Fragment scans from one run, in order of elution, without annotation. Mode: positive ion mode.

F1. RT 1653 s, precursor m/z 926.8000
576.519, 4;
577.505, 8;
578.533, 12;
579.536, 9;
601.539, 4;
602.517, 11;
603.557, 28;
604.532, 49;
605.526, 38;
625.563, 8;
626.518, 26;
627.515, 22;
628.510, 3;
629.580, 3;
651.580, 4;
652.573, 13;
653.545, 13;
891.771, 6;
908.770, 26;
909.772, 100

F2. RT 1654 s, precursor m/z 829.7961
95.085, 7;
109.101, 5;
123.117, 3;
225.221, 10;
272.297, 8;
523.472, 45;
570.547, 100

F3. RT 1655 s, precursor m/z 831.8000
523.492, 12;
524.506, 34;
525.481, 33;
570.613, 25;
571.597, 87;
572.546, 100;
814.805, 9

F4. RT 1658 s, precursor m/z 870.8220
190.232, 4;
250.244, 4;
313.304, 5;
369.321, 14;
485.508, 6;
503.842, 5;
514.519, 5;
525.867, 5;
536.121, 4;
549.573, 8;
561.749, 6;
573.587, 15;
575.666, 29;
579.683, 4;
588.695, 26;
590.774, 23;
592.579, 5;
597.638, 34;
599.759, 38;
600.691, 39;
606.780, 16;
614.826, 10;
615.448, 4;
618.871, 4;
634.816, 7;
643.289, 4;
668.950, 4;
771.111, 4;
771.868, 7;
774.754, 7;
826.002, 4;
835.898, 14;
842.843, 5;
852.809, 30;
853.878, 100;
870.829, 42

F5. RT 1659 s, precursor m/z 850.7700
549.562, 30;
550.557, 86;
551.535, 96;
552.538, 43;
553.533, 38;
575.615, 23;
576.568, 76;
577.556, 100;
578.562, 28;
579.541, 33;
603.604, 4;
604.578, 21;
605.573, 27;
833.754, 37

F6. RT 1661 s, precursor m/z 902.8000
601.579, 27;
602.580, 96;
603.561, 100;
604.581, 40;
605.571, 39;
867.828, 12;
884.887, 15;
885.834, 83

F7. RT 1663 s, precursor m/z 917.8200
199.187, 7;
523.537, 10;
530.492, 15;
564.079, 12;
574.465, 10;
575.357, 6;
577.344, 11;
578.664, 25;
581.668, 15;
592.574, 10;
601.669, 6;
602.469, 14;
603.751, 13;
613.629, 37;
623.747, 15;
629.591, 23;
635.638, 38;
636.436, 6;
637.746, 100;
647.623, 63;
649.492, 30;
650.706, 8;
654.686, 9;
661.678, 68;
662.818, 47;
748.034, 11;
802.838, 19;
817.077, 20;
857.880, 14;
899.805, 44

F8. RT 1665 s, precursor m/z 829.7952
95.085, 7;
109.101, 4;
123.117, 3;
225.221, 12;
272.296, 8;
523.472, 45;
570.546, 100

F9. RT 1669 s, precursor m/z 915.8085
264.301, 3;
265.334, 4;
275.114, 5;
278.694, 6;
451.505, 5;
483.484, 3;
573.388, 5;
589.632, 7;
590.698, 6;
592.688, 3;
593.536, 27;
594.775, 10;
599.730, 11;
600.523, 9;
601.776, 12;
602.645, 51;
604.424, 7;
606.710, 7;
615.498, 15;
616.652, 59;
617.581, 13;
618.624, 35;
620.755, 5;
627.832, 6;
628.705, 9;
630.623, 3;
633.946, 5;
635.220, 13;
659.674, 12;
800.980, 4;
854.139, 3;
857.941, 5;
880.834, 6;
894.124, 3;
898.193, 5;
898.918, 100

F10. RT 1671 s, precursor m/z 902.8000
577.618, 6;
578.548, 9;
579.532, 8;
599.554, 4;
600.514, 15;
601.516, 23;
602.541, 34;
603.524, 40;
604.525, 25;
605.531, 30;
606.523, 6;
607.561, 6;
628.534, 7;
629.536, 10;
867.791, 11;
884.859, 10;
885.780, 100

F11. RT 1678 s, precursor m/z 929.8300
578.666, 8;
579.667, 12;
580.571, 7;
599.601, 4;
600.606, 5;
601.607, 3;
603.686, 8;
604.611, 17;
605.594, 29;
606.600, 23;
607.551, 4;
625.676, 4;
626.689, 4;
627.610, 6;
628.596, 13;
629.575, 16;
630.666, 15;
631.598, 4;
632.610, 4;
634.588, 4;
645.544, 7;
647.646, 6;
649.606, 3;
654.621, 4;
655.639, 12;
656.594, 9;
673.581, 7;
894.949, 7;
911.950, 21;
912.876, 100;
913.571, 3;
929.841, 51

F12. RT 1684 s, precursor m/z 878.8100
577.571, 32;
578.570, 100;
579.496, 81;
603.618, 15;
604.587, 51;
605.537, 51;
860.854, 4;
861.781, 21

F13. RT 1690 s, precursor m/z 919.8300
459.479, 21;
551.740, 71;
563.599, 14;
575.777, 17;
577.678, 50;
586.639, 25;
600.764, 20;
603.699, 25;
604.492, 26;
613.568, 100;
617.855, 12;
619.593, 24;
620.754, 21;
623.692, 12;
624.755, 26;
625.744, 10;
635.615, 49;
636.755, 66;
637.822, 89;
638.680, 14;
642.689, 26;
645.623, 30;
649.403, 27;
650.594, 35;
655.680, 9;
663.647, 9;
668.145, 29;
723.774, 27;
754.659, 22;
845.715, 32;
849.371, 8;
860.883, 11;
875.900, 47;
901.430, 82;
902.139, 78;
902.856, 8

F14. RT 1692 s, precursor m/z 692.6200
369.419, 45;
370.346, 100;
371.381, 50;
675.076, 9;
675.796, 17

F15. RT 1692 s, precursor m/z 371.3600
135.089, 45;
136.089, 51;
147.109, 32;
148.125, 44;
149.113, 46;
150.115, 27;
161.131, 41;
162.132, 68;
163.198, 34;
176.106, 47;
189.122, 35;
190.221, 51;
191.163, 26;
203.192, 34;
204.186, 52;
205.177, 44;
216.215, 43;
217.179, 34;
220.242, 33;
230.172, 38;
233.194, 28;
234.212, 70;
235.249, 40;
243.142, 42;
244.220, 100;
245.227, 76;
248.227, 28;
258.260, 68;
259.246, 79;
260.252, 61;
261.251, 56;
273.247, 29;
274.259, 52;
275.277, 50;
288.281, 55;
289.291, 56

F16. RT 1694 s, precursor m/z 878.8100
575.552, 3;
576.605, 12;
577.618, 42;
578.591, 90;
579.590, 100;
580.624, 14;
581.609, 16;
603.595, 16;
604.611, 57;
605.591, 70;
861.837, 25

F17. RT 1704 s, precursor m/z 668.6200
369.390, 44;
370.395, 100;
371.364, 68;
651.800, 8

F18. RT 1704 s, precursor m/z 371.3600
135.077, 28;
136.085, 30;
147.098, 31;
148.073, 28;
149.070, 30;
150.076, 23;
161.112, 40;
162.092, 38;
163.088, 20;
175.137, 26;
176.128, 36;
189.129, 22;
190.139, 35;
203.149, 22;
204.146, 36;
205.157, 29;
215.144, 25;
216.155, 48;
217.137, 24;
218.244, 21;
220.184, 26;
230.145, 31;
233.219, 22;
234.211, 44;
243.142, 42;
244.162, 100;
245.182, 43;
257.201, 21;
258.180, 58;
259.182, 37;
260.188, 66;
261.184, 31;
274.228, 45;
275.207, 20;
288.254, 55;
289.220, 31

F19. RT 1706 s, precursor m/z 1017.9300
369.358, 100;
493.506, 8;
565.570, 7;
647.627, 26;
649.648, 50;
729.801, 3;
737.764, 4

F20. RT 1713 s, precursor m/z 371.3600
135.082, 40;
136.083, 47;
147.158, 48;
148.124, 38;
149.151, 42;
150.124, 32;
161.165, 42;
162.155, 61;
163.183, 31;
176.171, 44;
189.219, 30;
190.234, 51;
191.172, 27;
203.216, 42;
204.200, 52;
205.211, 34;
216.222, 55;
217.212, 29;
220.234, 28;
230.259, 33;
231.244, 22;
233.228, 24;
234.264, 56;
235.258, 31;
243.259, 35;
244.250, 100;
245.230, 66;
248.270, 28;
258.268, 69;
259.283, 57;
260.307, 57;
261.290, 52;
274.312, 60;
275.299, 32;
287.295, 25;
289.338, 50

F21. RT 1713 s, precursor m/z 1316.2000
869.497, 6;
1072.617, 4;
1087.878, 8;
1266.976, 12;
1280.163, 24;
1280.964, 11;
1284.248, 12;
1290.210, 8;
1296.976, 5;
1298.046, 100;
1299.255, 77;
1307.723, 18

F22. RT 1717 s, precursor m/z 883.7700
573.551, 4;
577.522, 9;
579.614, 8;
599.529, 91;
600.535, 12;
601.523, 69;
602.592, 10;
605.564, 12;
627.535, 100;
628.543, 14

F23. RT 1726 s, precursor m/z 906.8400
576.587, 7;
577.589, 37;
578.617, 3;
603.637, 20;
604.643, 74;
605.606, 100;
606.618, 60;
607.622, 96;
608.624, 30;
609.630, 34;
623.580, 5;
625.582, 8;
632.657, 10;
633.650, 30;
889.894, 23

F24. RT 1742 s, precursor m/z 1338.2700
627.569, 25;
680.688, 100;
689.579, 25;
767.816, 54;
821.952, 46;
875.822, 21;
932.586, 34;
1025.081, 17;
1064.500, 13;
1091.911, 16;
1163.255, 13;
1186.357, 43;
1188.111, 69;
1273.344, 16;
1278.446, 37;
1280.179, 71;
1302.061, 36;
1314.939, 41;
1319.857, 68;
1320.522, 70;
1321.132, 32;
1322.715, 16

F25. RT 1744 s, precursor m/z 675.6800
305.263, 64;
306.268, 100;
307.338, 34;
369.441, 18

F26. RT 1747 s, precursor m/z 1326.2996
675.462, 100;
1226.380, 100;
1268.125, 36;
1278.889, 35;
1281.650, 9

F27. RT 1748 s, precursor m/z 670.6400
301.230, 3;
303.195, 100;
369.218, 17;
370.345, 39;
371.363, 42;
382.451, 3;
493.532, 6;
565.657, 3;
583.608, 4;
612.650, 7;
641.395, 5;
652.469, 8;
653.586, 11

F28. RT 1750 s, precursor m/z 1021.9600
363.385, 6;
368.356, 8;
369.388, 100;
370.378, 99;
371.414, 46;
649.698, 6;
650.706, 22;
651.687, 33;
652.705, 36;
653.729, 41;
664.670, 8;
665.689, 7;
677.806, 8;
690.761, 13;
691.782, 12;
698.842, 7;
699.763, 14;
705.757, 8;
718.883, 7;
719.710, 7;
725.802, 9;
732.876, 23;
733.836, 31;
737.818, 10;
738.785, 26;
739.801, 56;
744.883, 9;
745.832, 10;
747.895, 6;
758.813, 8;
759.796, 9;
813.818, 11;
910.121, 6;
964.056, 9;
1004.084, 6;
1005.059, 6

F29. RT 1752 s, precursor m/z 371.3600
135.063, 37;
136.078, 36;
147.101, 30;
148.086, 39;
149.134, 35;
150.100, 31;
161.114, 35;
162.122, 49;
163.162, 39;
175.160, 29;
176.193, 45;
189.189, 29;
190.157, 39;
191.164, 27;
203.156, 29;
204.171, 48;
205.171, 24;
216.257, 37;
217.272, 23;
218.181, 25;
220.216, 40;
230.194, 33;
234.205, 63;
235.198, 35;
243.204, 34;
244.229, 100;
245.221, 62;
248.287, 29;
258.256, 55;
259.214, 61;
260.226, 52;
261.211, 44;
274.263, 43;
275.279, 38;
288.261, 44;
289.262, 53

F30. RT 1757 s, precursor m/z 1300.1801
358.258, 3;
370.216, 2;
674.854, 4;
725.977, 5;
811.027, 4;
871.642, 3;
879.605, 2;
880.622, 2;
887.644, 4;
888.641, 3;
912.131, 1;
919.593, 2;
931.724, 4;
932.586, 3;
937.787, 3;
1093.272, 3;
1119.683, 2;
1122.542, 4;
1130.755, 2;
1145.597, 2;
1209.941, 2;
1211.676, 2;
1222.193, 2;
1226.344, 1;
1240.302, 2;
1242.851, 4;
1248.271, 4;
1250.222, 5;
1254.540, 4;
1256.119, 1;
1265.683, 2;
1279.852, 4;
1280.964, 4;
1282.066, 4;
1283.063, 2;
1300.172, 100

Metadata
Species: Homo sapiens
Mass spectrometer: LTQ Velos ETD
Study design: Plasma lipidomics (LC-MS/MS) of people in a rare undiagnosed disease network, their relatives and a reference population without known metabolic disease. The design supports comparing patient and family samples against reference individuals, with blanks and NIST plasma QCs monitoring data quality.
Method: LC-MS/MS lipidomics positive mode
Clinical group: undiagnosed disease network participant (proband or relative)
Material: blood plasma
Data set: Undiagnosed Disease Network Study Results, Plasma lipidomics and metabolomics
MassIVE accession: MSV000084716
